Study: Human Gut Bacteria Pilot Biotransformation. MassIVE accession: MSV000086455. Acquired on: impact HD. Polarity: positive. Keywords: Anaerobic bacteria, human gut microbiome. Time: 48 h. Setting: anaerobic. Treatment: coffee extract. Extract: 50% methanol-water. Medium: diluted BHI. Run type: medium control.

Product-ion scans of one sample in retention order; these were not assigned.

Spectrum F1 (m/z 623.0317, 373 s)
393.955 10
413.963 9
415.961 11
455.979 13
475.987 25
477.982 23
540.004 91
541.004 9
558.014 30
623.032 100

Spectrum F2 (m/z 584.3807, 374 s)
104.944 2
133.043 2
144.042 2
184.856 3
188.072 3
268.976 2
337.087 2
346.774 2
519.257 2
584.384 100

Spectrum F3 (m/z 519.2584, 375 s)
104.944 3
128.912 2
184.856 6
185.858 2
186.964 4
268.973 2
377.180 2
516.391 10
519.258 100

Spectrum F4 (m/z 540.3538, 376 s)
133.046 2
177.078 2
184.856 4
337.089 2
496.284 2
496.337 2
497.274 11
498.286 3
537.261 2
540.354 100

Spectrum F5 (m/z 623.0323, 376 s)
331.940 11
393.960 14
413.969 12
455.982 17
475.985 16
477.983 27
540.004 90
541.001 10
558.014 29
623.031 100

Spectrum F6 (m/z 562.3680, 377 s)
184.858 15
228.959 14
519.257 16
559.131 18
559.419 21
559.513 42
560.132 21
560.422 11
560.515 21
562.369 100

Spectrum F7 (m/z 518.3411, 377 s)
104.943 3
128.911 3
133.041 3
184.858 7
186.964 16
268.976 4
399.056 4
515.387 11
516.393 4
518.343 100

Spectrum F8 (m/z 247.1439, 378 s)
80.893 12
82.891 8
104.944 6
124.043 100
148.048 17
165.077 6
184.855 5

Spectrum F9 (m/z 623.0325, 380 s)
393.961 9
413.969 10
415.960 10
455.982 17
475.986 17
477.983 46
540.002 100
541.003 10
558.017 32
623.033 99

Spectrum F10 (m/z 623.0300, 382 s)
331.941 10
393.961 16
413.966 9
415.957 13
455.981 18
475.990 23
477.984 27
540.004 81
558.013 46
623.031 100

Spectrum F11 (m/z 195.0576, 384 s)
83.006 5
107.003 3
108.991 5
110.025 20
122.999 8
138.026 100
139.030 7
195.057 29

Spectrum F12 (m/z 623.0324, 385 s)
184.857 12
393.961 19
415.962 12
455.983 14
475.988 23
477.983 31
540.005 85
541.009 12
558.017 25
623.034 100

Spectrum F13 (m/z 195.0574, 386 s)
83.005 12
108.991 5
110.024 29
122.997 5
138.025 100
139.028 13
195.057 30

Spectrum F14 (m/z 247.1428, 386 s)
82.891 10
104.943 8
107.012 5
124.043 100
125.044 6
148.049 14
165.079 6
184.860 12

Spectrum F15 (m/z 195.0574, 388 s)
83.006 7
110.025 26
123.001 9
138.026 100
139.028 6
195.056 25

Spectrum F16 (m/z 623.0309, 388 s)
393.957 22
413.968 13
415.967 12
455.979 17
475.983 22
477.980 53
540.002 80
541.006 13
558.010 36
623.030 100

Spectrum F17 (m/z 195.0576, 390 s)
108.993 4
110.024 20
122.998 13
138.025 100
195.058 22

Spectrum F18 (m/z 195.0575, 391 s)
83.006 6
108.992 4
110.024 22
122.998 14
138.026 100
139.029 9
195.057 29

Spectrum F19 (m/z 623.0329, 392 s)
393.958 13
413.962 9
415.964 10
455.979 16
475.988 13
477.984 19
540.001 79
541.006 9
558.013 27
623.031 100

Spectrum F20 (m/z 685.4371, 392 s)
162.872 2
184.856 8
268.978 2
346.769 4
446.707 3
497.270 2
519.259 18
520.260 7
683.277 2
685.439 100

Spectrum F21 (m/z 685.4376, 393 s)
184.858 10
262.848 2
266.873 2
337.088 4
346.773 5
446.697 2
519.259 20
520.257 4
683.351 2
685.436 100

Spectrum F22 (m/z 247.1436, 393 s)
80.892 6
104.943 5
124.043 100
148.049 23
165.079 12
184.857 15

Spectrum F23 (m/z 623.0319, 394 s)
184.856 8
393.959 22
415.961 11
455.979 13
457.975 9
475.989 16
477.984 25
540.004 72
558.015 28
623.030 100

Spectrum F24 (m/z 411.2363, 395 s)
104.944 22
184.856 29
186.963 4
245.050 4
329.228 100
330.232 19

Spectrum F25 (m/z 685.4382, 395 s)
144.037 2
181.050 2
184.858 5
281.150 1
329.233 2
346.775 3
447.709 2
519.260 9
520.256 4
685.438 100

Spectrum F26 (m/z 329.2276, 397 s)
104.943 10
164.883 5
166.972 5
184.857 100
185.856 13
186.190 18
187.195 5
326.364 17
327.364 52
329.225 5

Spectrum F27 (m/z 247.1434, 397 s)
83.006 8
107.011 5
124.044 100
125.043 7
148.049 23
165.079 20
184.856 19
185.856 5
189.083 6

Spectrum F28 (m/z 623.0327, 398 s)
184.860 13
415.968 15
475.986 15
477.986 35
540.002 79
558.016 34
620.411 65
620.913 49
621.413 30
623.030 100

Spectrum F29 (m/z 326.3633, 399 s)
80.891 4
104.945 5
107.917 2
182.867 2
184.176 3
184.858 55
185.858 6
186.191 31
202.871 3
326.363 100

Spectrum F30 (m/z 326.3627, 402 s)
80.895 2
104.943 3
182.862 6
184.857 50
185.857 8
186.188 22
186.858 3
193.056 2
324.146 2
326.363 100

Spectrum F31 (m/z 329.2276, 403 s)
80.895 9
104.943 9
182.862 8
184.857 100
185.856 14
186.188 9
186.963 9
187.197 5
326.363 29
327.368 38

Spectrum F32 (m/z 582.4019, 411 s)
80.892 2
107.919 2
115.065 4
162.871 3
184.857 11
186.965 3
209.049 3
268.982 3
346.774 4
582.404 100

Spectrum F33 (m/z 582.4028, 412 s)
104.944 2
173.119 3
184.856 6
235.110 1
266.870 2
268.974 2
344.779 2
346.775 2
561.920 2
582.402 100

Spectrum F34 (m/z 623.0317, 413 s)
184.857 35
393.961 19
413.965 19
455.982 14
475.985 18
477.988 32
540.000 88
558.013 33
582.401 21
623.029 100

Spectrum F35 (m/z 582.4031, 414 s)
107.918 3
115.065 3
132.946 2
184.855 13
186.962 3
266.868 3
268.982 3
346.777 7
519.255 3
582.402 100

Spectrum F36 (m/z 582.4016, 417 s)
184.856 12
185.856 5
266.871 4
268.980 6
284.795 9
299.094 4
346.776 12
399.060 5
580.318 5
582.402 100

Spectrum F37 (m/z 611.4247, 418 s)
104.944 4
184.855 9
186.968 2
242.821 2
284.796 7
285.803 2
346.774 5
609.311 3
609.360 3
611.426 100

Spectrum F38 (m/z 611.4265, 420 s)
173.120 2
184.857 6
228.961 2
284.791 2
302.805 2
337.093 2
346.774 4
406.736 2
609.355 1
611.427 100

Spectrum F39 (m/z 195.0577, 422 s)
83.005 3
108.995 4
110.024 26
122.997 14
124.001 4
138.026 100
195.057 44

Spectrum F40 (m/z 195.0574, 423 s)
83.006 6
110.025 27
123.000 7
138.026 100
139.031 3
195.058 27

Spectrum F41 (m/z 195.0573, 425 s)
80.990 4
83.006 6
110.025 25
122.999 15
138.025 100
139.030 5
195.056 38

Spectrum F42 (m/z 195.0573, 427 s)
83.006 10
110.023 24
111.008 4
122.996 15
138.026 100
139.030 4
195.058 32

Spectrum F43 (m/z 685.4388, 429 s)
104.941 1
184.856 2
323.143 1
346.777 1
519.260 6
520.262 3
640.445 1
640.942 2
641.449 1
685.439 100

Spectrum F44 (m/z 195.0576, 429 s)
83.008 7
86.946 4
108.990 8
110.023 18
111.009 5
122.996 10
138.026 100
139.027 10
140.029 5
195.058 54

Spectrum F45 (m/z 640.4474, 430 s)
115.066 3
184.858 6
228.958 2
264.877 2
271.954 2
337.093 2
455.208 2
559.515 2
637.402 3
640.447 100

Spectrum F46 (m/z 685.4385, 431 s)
104.946 1
184.857 2
284.797 1
346.777 1
519.259 4
520.263 2
640.451 1
640.951 1
683.453 1
685.438 100

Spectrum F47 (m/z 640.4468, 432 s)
115.066 5
184.857 8
205.017 4
228.955 7
242.823 3
346.773 6
637.385 4
637.536 3
638.389 4
640.446 100

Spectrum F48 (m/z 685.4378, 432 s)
184.857 2
186.964 1
519.257 5
520.259 2
683.360 1
683.577 1
685.437 100

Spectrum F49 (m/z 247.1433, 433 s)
80.891 9
104.945 6
107.013 9
107.921 5
124.043 100
125.047 5
148.048 25
149.053 6
165.079 14
184.858 23

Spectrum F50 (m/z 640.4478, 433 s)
123.001 6
184.855 14
186.967 7
214.126 6
228.957 7
266.870 8
284.795 7
346.774 9
587.551 6
640.446 100

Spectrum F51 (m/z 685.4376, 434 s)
184.858 2
266.870 1
284.796 1
519.257 7
520.262 2
640.442 1
685.438 100

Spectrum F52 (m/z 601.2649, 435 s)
107.918 3
176.035 5
184.856 11
186.962 6
266.870 3
284.798 4
519.259 100
520.258 30
521.306 3
599.492 4

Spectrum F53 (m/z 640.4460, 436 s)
184.858 13
185.857 7
186.964 8
242.825 6
305.082 5
346.776 5
491.039 5
559.518 7
601.529 6
640.446 100

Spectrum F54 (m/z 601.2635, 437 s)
184.860 11
186.963 5
266.873 4
284.797 4
519.258 100
520.263 31
599.458 4
599.501 4

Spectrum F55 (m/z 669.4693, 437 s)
115.065 4
184.858 10
186.968 3
266.870 4
267.872 3
519.260 10
587.552 26
588.551 9
646.352 3
669.469 100

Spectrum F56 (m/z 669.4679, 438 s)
184.859 6
268.978 2
284.795 6
366.810 3
519.259 10
587.548 28
588.547 15
666.360 3
667.316 2
669.469 100

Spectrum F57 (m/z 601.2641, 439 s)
104.944 5
176.035 5
184.858 16
211.066 3
266.874 4
284.793 4
519.258 100
520.266 37
599.344 3
599.495 5

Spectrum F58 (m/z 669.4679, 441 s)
104.946 6
173.121 5
184.859 8
519.263 7
520.259 9
587.545 29
588.551 9
667.354 5
667.434 5
669.464 100

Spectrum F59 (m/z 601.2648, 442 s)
104.947 6
122.996 4
184.856 11
186.964 5
519.257 100
520.262 44
521.264 9
599.501 7

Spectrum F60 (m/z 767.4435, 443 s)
102.081 5
104.943 6
184.855 6
519.253 13
520.262 4
685.437 100
686.440 61
687.444 9
688.449 4
765.422 5

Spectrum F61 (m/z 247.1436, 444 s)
82.890 8
104.945 14
107.011 10
124.044 100
148.050 33
162.960 6
165.081 10
166.973 10
184.859 19
185.861 6

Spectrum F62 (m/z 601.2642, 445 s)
104.942 5
184.858 9
186.965 5
346.778 3
519.258 100
520.260 35
521.263 9

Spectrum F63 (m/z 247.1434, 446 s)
80.893 4
104.943 8
107.918 6
124.043 100
125.046 6
148.047 32
165.079 6
184.856 14
186.859 4
189.082 4

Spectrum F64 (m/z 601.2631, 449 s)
104.943 8
107.920 4
122.999 4
134.960 3
184.856 9
186.965 5
519.257 100
520.260 25
521.259 5
599.505 5

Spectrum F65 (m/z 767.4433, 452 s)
102.078 7
104.944 4
184.857 4
268.979 4
519.262 12
520.267 4
685.438 100
686.438 53
687.449 9
727.520 4

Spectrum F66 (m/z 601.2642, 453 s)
104.943 8
175.000 3
176.029 3
184.856 10
186.965 6
337.089 4
519.257 100
520.258 36
521.256 5
599.501 5

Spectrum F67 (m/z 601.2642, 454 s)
104.945 3
184.855 9
284.795 3
519.259 100
520.260 41
521.266 7
599.508 6

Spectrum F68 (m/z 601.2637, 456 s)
519.257 100
520.260 41
521.265 8
599.523 4

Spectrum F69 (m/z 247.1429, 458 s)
80.893 15
82.891 7
86.044 6
104.944 9
124.042 100
148.046 16
162.999 5
165.077 10
166.972 10
184.856 8

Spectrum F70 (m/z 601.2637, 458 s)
104.944 5
184.856 11
185.859 4
186.964 6
268.976 4
437.186 3
519.257 100
520.259 33
521.262 4
599.535 5

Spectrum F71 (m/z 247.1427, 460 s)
80.894 11
82.894 5
104.944 12
107.008 7
124.044 100
125.045 9
148.048 27
162.960 6
166.972 7
184.854 14

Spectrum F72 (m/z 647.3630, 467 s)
104.943 2
184.856 5
337.087 2
585.521 2
587.545 2
608.421 15
609.424 7
645.489 2
645.552 2
647.363 100

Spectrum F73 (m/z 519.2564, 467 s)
104.944 4
122.998 2
176.029 2
184.856 4
186.962 4
251.101 2
255.097 2
268.973 2
517.338 2
519.257 100

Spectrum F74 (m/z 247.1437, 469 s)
80.893 11
82.893 4
104.943 10
124.043 100
148.047 20
162.015 4
166.974 7
184.859 8

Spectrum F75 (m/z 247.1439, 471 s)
80.895 7
104.945 7
124.044 100
125.046 7
148.049 11
162.015 5
162.963 12
165.079 4
166.975 6
184.858 11

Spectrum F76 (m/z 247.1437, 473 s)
80.893 15
104.942 7
124.044 100
148.050 15
149.049 5
165.081 7
166.971 10
184.857 6

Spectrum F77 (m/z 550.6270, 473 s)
104.945 4
162.017 2
184.857 4
251.106 2
298.333 3
311.131 2
399.192 2
469.316 2
547.375 2
550.627 100

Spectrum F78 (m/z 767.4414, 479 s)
102.079 4
104.943 5
519.254 5
520.263 3
685.438 100
686.444 42
687.439 12

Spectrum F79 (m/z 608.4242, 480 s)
104.944 14
132.948 4
162.013 6
174.999 4
184.856 6
186.965 11
268.976 10
527.423 4
605.419 6
608.421 100

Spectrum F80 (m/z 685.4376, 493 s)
519.255 1
685.437 100

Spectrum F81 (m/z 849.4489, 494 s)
104.945 3
186.964 4
685.438 100
686.442 46
687.446 12

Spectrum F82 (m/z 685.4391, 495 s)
685.439 100

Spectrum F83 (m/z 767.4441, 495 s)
102.079 3
685.439 100
686.442 44
687.446 11

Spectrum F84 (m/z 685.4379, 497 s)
685.437 100

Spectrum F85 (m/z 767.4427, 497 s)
102.079 3
685.438 100
686.441 51
687.443 11

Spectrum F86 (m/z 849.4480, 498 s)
104.944 4
186.964 5
685.437 100
686.440 49
687.445 11

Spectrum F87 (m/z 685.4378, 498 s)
685.438 100

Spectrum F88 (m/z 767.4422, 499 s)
102.079 3
685.437 100
686.441 50
687.444 11

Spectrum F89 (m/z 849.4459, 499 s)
104.944 3
186.965 4
685.437 100
686.441 45
687.446 11

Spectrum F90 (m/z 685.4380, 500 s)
685.438 100

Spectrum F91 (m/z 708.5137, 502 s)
439.195 13
495.263 53
496.262 25
497.261 10
551.327 90
552.330 37
607.392 100
608.393 42
663.456 88
664.459 43

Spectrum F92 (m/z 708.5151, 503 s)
439.196 18
495.262 77
496.269 24
551.329 100
552.331 40
553.336 12
607.390 98
608.398 40
663.457 78
664.461 55

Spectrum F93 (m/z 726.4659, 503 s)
685.439 100
686.442 50
687.446 12

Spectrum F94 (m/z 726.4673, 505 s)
685.440 100
686.443 49
687.447 11

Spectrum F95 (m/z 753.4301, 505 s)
88.060 10
95.995 4
495.264 3
551.325 4
607.395 3
685.439 100
686.441 49
687.446 12

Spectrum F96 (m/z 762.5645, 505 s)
100.063 10
102.079 6
685.440 100
686.443 17

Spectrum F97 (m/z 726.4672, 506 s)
685.440 100
686.443 48
687.447 12

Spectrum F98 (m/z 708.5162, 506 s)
439.202 14
495.264 86
496.264 25
551.327 100
552.331 35
607.393 99
608.398 57
663.454 82
664.461 40
665.463 15

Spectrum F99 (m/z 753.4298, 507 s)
88.060 10
90.039 6
607.391 3
685.440 100
686.444 51
687.448 13

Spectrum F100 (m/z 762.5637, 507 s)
98.047 4
100.063 14
102.079 8
685.440 100
686.443 18
